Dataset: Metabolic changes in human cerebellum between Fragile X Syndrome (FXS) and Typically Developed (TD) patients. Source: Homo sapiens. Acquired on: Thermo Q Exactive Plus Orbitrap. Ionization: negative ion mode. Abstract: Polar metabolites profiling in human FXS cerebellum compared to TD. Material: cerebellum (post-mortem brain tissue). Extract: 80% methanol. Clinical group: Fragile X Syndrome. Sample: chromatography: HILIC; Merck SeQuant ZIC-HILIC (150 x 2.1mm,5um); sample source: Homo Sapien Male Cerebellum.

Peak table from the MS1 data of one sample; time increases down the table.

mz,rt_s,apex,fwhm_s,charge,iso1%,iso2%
103.039,240,6.9e4,6,-,-,-
184.062,240,2.4e4,6,-,-,-
95.979,240,2.0e4,18,-,-,-
151.011,240,1.9e4,6,-,-,-
133.065,241,2.0e4,18,-,-,-
251.032,242,2.4e4,110,-,-,-
252.088,243,7.7e4,16,1,15,-
102.055,244,3.0e4,92,-,-,-
138.019,244,2.3e4,9,-,-,-
106.917,244,2.2e4,18,-,-,-
122.024,244,2.2e4,53,-,-,-
169.086,244,2.2e4,12,-,-,-
116.070,244,1.9e4,21,-,-,-
91.021,245,1.8e5,28,-,-,-
187.108,245,7.6e4,29,-,-,-
918.485,245,3.1e4,9,-,-,-
932.500,245,2.0e4,9,-,-,-
121.028,247,1.9e5,26,-,-,-
111.044,247,2.2e4,13,-,-,-
171.066,248,1.6e5,18,-,-,-
124.050,248,8.1e4,9,-,-,-
198.078,248,8.0e4,9,-,-,-
175.062,248,7.1e4,16,-,-,-
187.061,248,6.5e4,10,-,-,-
146.071,248,5.7e4,12,-,-,-
210.078,248,5.6e4,9,-,-,-
144.056,248,5.4e4,13,-,-,-
225.089,248,4.2e4,4,-,-,-
184.062,248,3.9e4,12,-,-,-
93.008,248,3.8e4,13,-,-,-
149.046,248,3.8e4,15,-,-,-
237.089,248,3.2e4,3,-,-,-
242.104,248,3.1e4,4,-,-,-
164.046,248,3.0e4,9,-,-,-
143.034,248,2.8e4,70,-,-,-
133.059,248,2.6e4,16,-,-,-
94.029,248,2.6e4,86,-,-,-
207.138,248,2.5e4,120,-,-,-
132.899,248,2.3e4,18,-,-,-
230.104,248,2.3e4,6,-,-,-
213.149,248,2.0e4,7,-,-,-
227.106,248,2.0e4,5,-,-,-
91.029,250,1.4e5,19,-,-,-
118.040,250,1.0e5,13,-,-,-
121.051,250,8.0e4,16,-,-,-
108.019,250,3.9e4,23,-,-,-
212.094,250,3.0e4,12,-,-,-
200.173,250,2.2e4,76,-,-,-
156.066,250,2.1e4,37,-,-,-
267.146,250,2.0e4,25,-,-,-
150.001,250,1.9e4,26,-,-,-
127.050,250,1.9e4,25,-,-,-
200.093,251,3.2e4,12,-,-,-
166.061,251,2.9e4,15,-,-,-
173.117,251,2.3e4,69,-,-,-
122.032,251,2.2e4,26,-,-,-
243.100,251,2.0e4,12,-,-,-
176.038,253,6.3e4,21,-,-,-
718.028,253,6.0e4,21,-,-,-
249.063,253,3.5e4,13,-,-,-
151.039,253,2.7e4,35,-,-,-
217.119,254,1.0e5,28,-,-,-
255.099,254,7.2e4,13,1,15,-
107.024,254,5.4e4,25,-,-,-
169.086,254,2.4e4,18,-,-,-
278.115,254,2.4e4,16,-,-,-
115.050,254,2.3e4,16,-,-,-
207.077,256,3.5e4,12,-,-,-
121.028,257,1.8e5,10,-,-,-
101.059,257,1.2e5,81,-,-,-
708.684,257,8.4e4,28,-,-,-
131.035,257,6.3e4,12,-,-,-
237.089,257,2.0e4,6,-,-,-
717.693,259,4.6e4,21,-,-,-
151.050,259,3.1e4,21,-,-,-
189.033,259,2.6e4,18,-,-,-
156.920,259,2.4e4,86,-,-,-
168.102,259,2.4e4,23,-,-,-
160.060,260,8.9e4,15,-,-,-
258.146,260,2.6e4,22,-,-,-
132.011,262,6.1e4,15,-,-,-
138.019,262,2.6e4,37,-,-,-
718.362,263,3.7e4,18,-,-,-
708.349,264,7.0e4,34,1,50,-
709.018,264,5.6e4,25,-,-,-
138.066,266,5.0e4,7,-,-,-
111.055,266,4.0e4,7,-,-,-
71.012,266,3.3e4,97,-,-,-
97.039,266,3.3e4,16,-,-,-
195.033,266,3.0e4,10,-,-,-
112.039,266,2.5e4,35,-,-,-
228.089,266,2.3e4,6,-,-,-
172.142,266,2.2e4,22,-,-,-
96.055,266,2.2e4,7,-,-,-
137.891,266,2.0e4,34,-,-,-
91.029,267,1.2e5,18,-,-,-
103.998,267,8.8e4,165,-,-,-
121.051,267,7.9e4,9,-,-,-
131.035,267,6.5e4,6,-,-,-
122.035,267,6.2e4,7,-,-,-
233.972,267,6.2e4,10,-,-,-
175.062,267,5.7e4,6,-,-,-
198.078,267,5.1e4,6,-,-,-
146.071,267,3.2e4,7,-,-,-
93.008,267,3.0e4,7,-,-,-
197.042,267,2.9e4,10,-,-,-
184.062,267,2.7e4,9,-,-,-
199.097,267,2.3e4,35,-,-,-
115.050,267,2.1e4,12,-,-,-
244.130,267,2.1e4,25,-,-,-
161.082,267,2.0e4,6,-,-,-
319.030,268,3.4e4,17,-,-,-
250.036,269,2.8e4,6,-,-,-
240.085,269,2.1e4,13,-,-,-
121.028,270,1.9e5,13,-,-,-
90.922,270,1.4e5,105,-,-,-
281.099,270,1.2e5,20,-,-,-
204.913,270,2.7e4,130,-,-,-
168.102,270,2.0e4,12,-,-,-
90.932,272,1.2e5,20,-,-,-
156.066,272,2.1e4,6,-,-,-
129.018,273,1.9e4,26,-,-,-
142.050,275,3.1e4,32,-,-,-
170.081,275,2.1e4,22,-,-,-
213.143,275,2.0e4,12,-,-,-
188.056,278,3.1e4,16,-,-,-
96.976,278,2.1e4,25,-,-,-
211.976,279,8.0e4,15,-,-,-
95.024,279,5.6e4,16,-,-,-
84.950,279,3.4e4,12,-,-,-
93.008,279,3.2e4,9,-,-,-
97.028,279,2.8e4,19,-,-,-
127.039,279,2.1e4,10,-,-,-
116.070,279,2.1e4,10,-,-,-
93.016,279,1.9e4,10,-,-,-
150.066,281,1.1e5,10,-,-,-
136.050,281,1.0e5,10,-,-,-
107.043,281,9.3e4,16,-,-,-
82.040,281,8.9e4,49,-,-,-
105.045,281,8.7e4,17,-,-,-
82.953,281,8.0e4,12,-,-,-
162.066,281,6.7e4,10,-,-,-
138.066,281,5.5e4,17,-,-,-
167.931,281,3.2e4,12,-,-,-
135.066,281,2.1e4,12,-,-,-
130.050,282,1.9e5,10,-,-,-
171.067,282,1.3e5,17,-,-,-
157.051,282,1.1e5,17,-,-,-
159.067,282,1.1e5,17,-,-,-
130.040,282,1.0e5,19,-,-,-
118.040,282,9.7e4,17,-,-,-
198.078,282,7.1e4,16,-,-,-
172.062,282,5.6e4,12,-,-,-
216.088,282,4.6e4,12,-,-,-
146.071,282,4.1e4,13,-,-,-
184.062,282,3.9e4,15,-,-,-
138.909,282,3.8e4,89,-,-,-
151.050,282,3.1e4,12,-,-,-
214.072,282,2.7e4,7,-,-,-
119.024,282,2.7e4,6,-,-,-
122.966,282,2.6e4,42,-,-,-
230.104,282,2.1e4,4,-,-,-
116.923,282,2.1e4,10,-,-,-
186.114,282,2.1e4,32,-,-,-
93.000,282,2.1e4,23,-,-,-
228.089,282,2.0e4,17,-,-,-
220.101,283,4.1e4,26,1,6,-
147.027,283,2.9e4,38,-,-,-
187.108,283,2.5e4,16,-,-,-
148.006,283,2.0e4,7,-,-,-
327.024,285,3.7e4,12,-,-,-
201.077,285,2.7e4,16,-,-,-
166.017,285,2.4e4,13,-,-,-
199.097,285,2.4e4,26,-,-,-
183.138,285,2.3e4,16,-,-,-
150.001,285,2.2e4,16,-,-,-
91.029,286,1.3e5,13,-,-,-
120.056,286,1.3e5,19,-,-,-
190.071,286,1.2e5,16,-,-,-
134.035,286,1.1e5,16,-,-,-
131.035,286,1.1e5,17,-,-,-
186.078,286,9.8e4,16,-,-,-
150.066,286,9.6e4,9,-,-,-
121.051,286,9.1e4,16,-,-,-
133.051,286,8.8e4,17,-,-,-
147.067,286,8.5e4,13,-,-,-
107.024,286,6.9e4,16,-,-,-
122.035,286,6.7e4,17,-,-,-
116.930,286,5.8e4,7,-,-,-
189.077,286,5.8e4,33,-,-,-
175.062,286,5.6e4,12,-,-,-
144.056,286,4.5e4,36,-,-,-
108.019,286,4.1e4,26,-,-,-
569.254,286,3.6e4,14,-,-,-
144.066,286,3.3e4,18,-,-,-
115.050,286,2.6e4,33,-,-,-
108.055,286,2.3e4,10,-,-,-
155.070,286,2.3e4,19,-,-,-
165.077,286,2.2e4,7,-,-,-
200.056,286,2.0e4,10,-,-,-
